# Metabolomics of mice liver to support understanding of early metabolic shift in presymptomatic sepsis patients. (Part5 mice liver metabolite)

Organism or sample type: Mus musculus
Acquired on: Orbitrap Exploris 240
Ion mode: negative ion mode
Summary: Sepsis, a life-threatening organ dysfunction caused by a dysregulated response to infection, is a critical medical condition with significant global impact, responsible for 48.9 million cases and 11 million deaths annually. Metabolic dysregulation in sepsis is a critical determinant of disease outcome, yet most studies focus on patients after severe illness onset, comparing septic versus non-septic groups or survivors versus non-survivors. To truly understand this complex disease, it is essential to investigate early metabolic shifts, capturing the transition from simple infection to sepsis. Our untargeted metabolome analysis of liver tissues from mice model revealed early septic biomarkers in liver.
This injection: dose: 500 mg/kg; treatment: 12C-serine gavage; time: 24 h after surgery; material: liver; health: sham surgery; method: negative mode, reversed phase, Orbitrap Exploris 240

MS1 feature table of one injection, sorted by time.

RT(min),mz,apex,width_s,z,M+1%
11.63,218.952,3.6e4,22,-,-
11.63,117.000,3.5e4,4,-,-
11.63,154.974,3.3e4,16,-,-
11.63,678.797,3.2e4,7,-,-
11.65,219.951,1.3e5,28,-,-
11.65,223.901,1.2e5,10,-,-
11.65,147.935,4.4e4,7,-,-
11.65,146.884,4.1e4,16,-,-
11.65,236.879,3.7e4,10,-,-
11.65,414.851,3.7e4,13,-,-
11.65,147.942,3.1e4,7,-,-
11.65,231.939,3.1e4,16,-,-
11.65,343.893,3.0e4,5,-,-
11.66,417.849,4.5e4,42,-,-
11.66,597.790,3.7e4,16,-,-
11.66,178.961,3.3e4,5,-,-
11.66,342.825,3.1e4,20,-,-
11.67,451.808,4.4e4,55,-,-
11.67,340.203,4.2e4,13,-,-
11.67,224.909,3.7e4,8,-,-
11.67,186.934,3.1e4,16,-,-
11.67,250.884,3.0e4,7,-,-
11.67,318.798,3.0e4,7,-,-
11.68,201.866,4.0e4,11,-,-
11.68,218.868,3.3e4,17,-,-
11.68,131.935,3.2e4,10,-,-
11.68,191.946,3.0e4,18,-,-
11.69,339.233,4.2e4,5,-,-
11.69,178.904,3.4e4,7,-,-
11.69,327.906,3.4e4,9,-,-
11.69,594.839,3.2e4,16,-,-
11.69,816.710,3.2e4,4,-,-
11.70,159.887,3.3e4,11,-,-
11.70,493.856,3.1e4,7,-,-
11.71,223.901,1.2e5,10,-,-
11.71,598.855,4.4e4,137,-,-
11.71,579.813,3.4e4,27,-,-
11.72,191.932,4.9e4,26,-,-
11.72,89.941,4.1e4,26,-,-
11.72,216.870,3.7e4,9,-,-
11.72,350.858,3.5e4,10,-,-
11.72,199.894,3.3e4,7,-,-
11.72,256.921,2.9e4,7,-,-
11.73,141.936,3.7e4,5,-,-
11.73,290.890,3.7e4,33,-,-
11.73,672.027,3.4e4,4,-,-
11.73,324.847,3.1e4,9,-,-
11.74,680.058,1.0e5,5,1,49
11.74,617.767,2.9e4,7,-,-
11.76,670.030,5.5e4,4,-,-
11.76,233.890,3.5e4,9,-,-
11.77,176.949,4.4e4,34,-,-
11.77,285.853,4.0e4,41,-,-
11.78,145.924,1.0e5,2,-,-
11.78,200.859,9.8e4,5,-,-
11.78,212.911,9.8e4,7,-,-
11.78,241.914,9.1e4,6,-,-
11.78,171.947,4.7e4,36,-,-
11.78,284.878,4.3e4,13,-,-
11.78,174.952,4.3e4,11,-,-
11.78,778.712,3.8e4,30,-,-
11.78,527.808,3.2e4,34,-,-
11.78,482.811,3.0e4,6,-,-
11.79,414.851,3.4e4,6,-,-
11.79,276.896,3.2e4,26,-,-
11.79,237.959,3.0e4,6,-,-
11.80,519.778,4.3e4,34,-,-
11.80,89.941,3.7e4,25,-,-
11.80,417.849,3.6e4,7,-,-
11.80,203.074,3.2e4,16,-,-
11.80,337.876,3.1e4,9,-,-
11.80,187.098,3.0e4,8,-,-
11.81,175.962,6.5e4,36,-,-
11.81,244.884,3.9e4,22,-,-
11.81,517.779,3.0e4,5,-,-
11.81,437.814,3.0e4,14,-,-
11.82,289.895,4.7e4,166,-,-
11.82,611.717,3.8e4,14,-,-
11.82,550.799,3.7e4,7,-,-
11.82,292.883,3.3e4,13,-,-
11.82,189.940,3.2e4,16,-,-
11.82,214.880,3.0e4,7,-,-
11.82,500.784,3.0e4,7,-,-
11.83,330.899,3.3e4,19,-,-
11.83,654.721,3.1e4,8,-,-
11.84,393.894,5.0e4,154,-,-
11.84,187.873,4.0e4,7,-,-
11.84,173.876,3.6e4,32,-,-
11.84,132.960,3.0e4,7,-,-
11.85,342.854,4.4e4,49,-,-
11.85,155.897,4.0e4,21,-,-
11.85,191.932,4.0e4,4,-,-
11.85,238.858,3.5e4,22,-,-
11.85,166.994,3.2e4,7,-,-
11.85,333.865,3.0e4,3,-,-
11.87,489.826,5.7e4,28,-,-
11.87,318.798,3.8e4,18,-,-
11.87,101.981,3.8e4,116,-,-
11.87,250.884,3.4e4,20,-,-
11.88,541.824,4.2e4,27,-,-
11.90,690.750,3.2e4,11,-,-
11.91,340.203,3.0e4,5,-,-
11.91,466.796,2.9e4,12,-,-
11.91,328.890,2.9e4,8,-,-
11.92,102.934,6.2e4,7,-,-
11.92,162.934,3.7e4,31,-,-
11.92,147.935,3.5e4,29,-,-
11.92,114.949,3.0e4,11,-,-
11.92,591.762,3.0e4,14,-,-
11.93,452.923,4.2e4,89,-,-
11.93,414.852,3.6e4,4,-,-
11.93,261.881,3.3e4,5,-,-
11.94,188.888,4.9e4,31,-,-
11.94,367.877,3.8e4,7,-,-
11.94,136.906,3.7e4,47,-,-
11.94,308.864,3.7e4,5,-,-
11.94,84.991,3.4e4,10,-,-
11.94,343.893,3.2e4,26,-,-
11.94,231.871,3.2e4,11,-,-
11.94,217.872,3.0e4,8,-,-
11.95,337.876,3.0e4,12,-,-
11.96,624.755,4.7e4,34,-,-
11.96,266.896,3.5e4,12,-,-
11.97,214.880,3.7e4,10,-,-
11.97,369.878,3.1e4,7,-,-
11.97,127.867,3.0e4,10,-,-
11.99,102.934,7.2e4,3,-,-
11.99,748.724,3.7e4,13,-,-
11.99,464.164,3.5e4,9,-,-
11.99,306.924,3.2e4,9,-,-
11.99,860.678,2.9e4,14,-,-
12.00,219.951,1.2e5,16,-,-
12.00,365.884,4.0e4,41,-,-
12.00,594.838,3.4e4,16,-,-
12.01,223.902,1.3e5,21,-,-
12.01,619.767,3.8e4,32,-,-
12.01,407.879,3.7e4,16,-,-
12.01,539.826,3.3e4,4,-,-
12.01,816.708,3.3e4,5,-,-
12.02,462.878,6.7e4,5,-,-
12.02,464.803,4.3e4,147,-,-
12.02,517.779,3.7e4,18,-,-
12.02,342.825,3.6e4,20,-,-
12.03,356.130,4.1e4,5,-,-
12.03,414.851,3.4e4,6,-,-
12.03,238.858,3.4e4,9,-,-
12.03,355.849,3.4e4,8,-,-
12.05,468.816,4.1e4,18,-,-
12.05,340.203,3.7e4,8,-,-
12.05,657.717,3.3e4,28,-,-
12.06,155.897,4.3e4,14,-,-
12.06,159.887,4.0e4,14,-,-
12.06,100.953,3.4e4,28,-,-
12.06,582.881,3.0e4,13,-,-
12.07,507.876,3.9e4,35,-,-
12.07,154.974,3.4e4,38,-,-
12.07,667.704,3.1e4,17,-,-
12.08,493.820,3.6e4,7,-,-
12.08,224.909,3.5e4,26,-,-
12.08,319.890,3.1e4,11,-,-
12.09,212.921,5.6e4,34,-,-
12.09,350.858,3.9e4,3,-,-
12.09,556.720,3.6e4,22,-,-
12.09,156.895,3.6e4,15,-,-
12.09,325.907,3.6e4,15,-,-
12.09,141.936,3.3e4,16,-,-
12.09,191.946,3.3e4,10,-,-
12.09,173.876,3.0e4,9,-,-
12.11,218.952,4.0e4,8,-,-
12.11,236.920,3.0e4,19,-,-
12.12,176.949,4.7e4,19,-,-
12.12,231.871,4.0e4,23,-,-
12.12,320.834,3.8e4,20,-,-
12.13,102.934,7.2e4,7,-,-
12.13,233.890,3.9e4,56,-,-
12.13,533.807,3.1e4,12,-,-
12.14,178.904,4.1e4,12,-,-
12.14,579.813,3.4e4,8,-,-
12.15,302.874,4.7e4,137,-,-
12.15,518.831,4.1e4,76,-,-
12.15,262.858,4.0e4,20,-,-
12.15,218.867,3.4e4,5,-,-
12.15,591.762,3.4e4,3,-,-
12.15,292.883,3.3e4,13,-,-
12.15,201.867,3.1e4,9,-,-
12.16,219.951,1.2e5,5,-,-
12.16,384.874,4.6e4,11,-,-
12.16,187.889,4.3e4,211,-,-
12.16,186.934,3.3e4,26,-,-
12.16,667.704,3.2e4,5,-,-
12.17,451.808,3.6e4,16,-,-
12.18,223.951,4.4e4,64,-,-
12.18,130.984,4.0e4,26,-,-
12.18,550.800,3.6e4,26,-,-
12.18,530.792,3.0e4,5,-,-
12.18,561.865,3.0e4,15,-,-
12.19,157.863,4.0e4,40,-,-
12.19,606.039,3.3e4,3,-,-
12.19,330.899,3.3e4,8,-,-
12.19,455.786,3.2e4,7,-,-
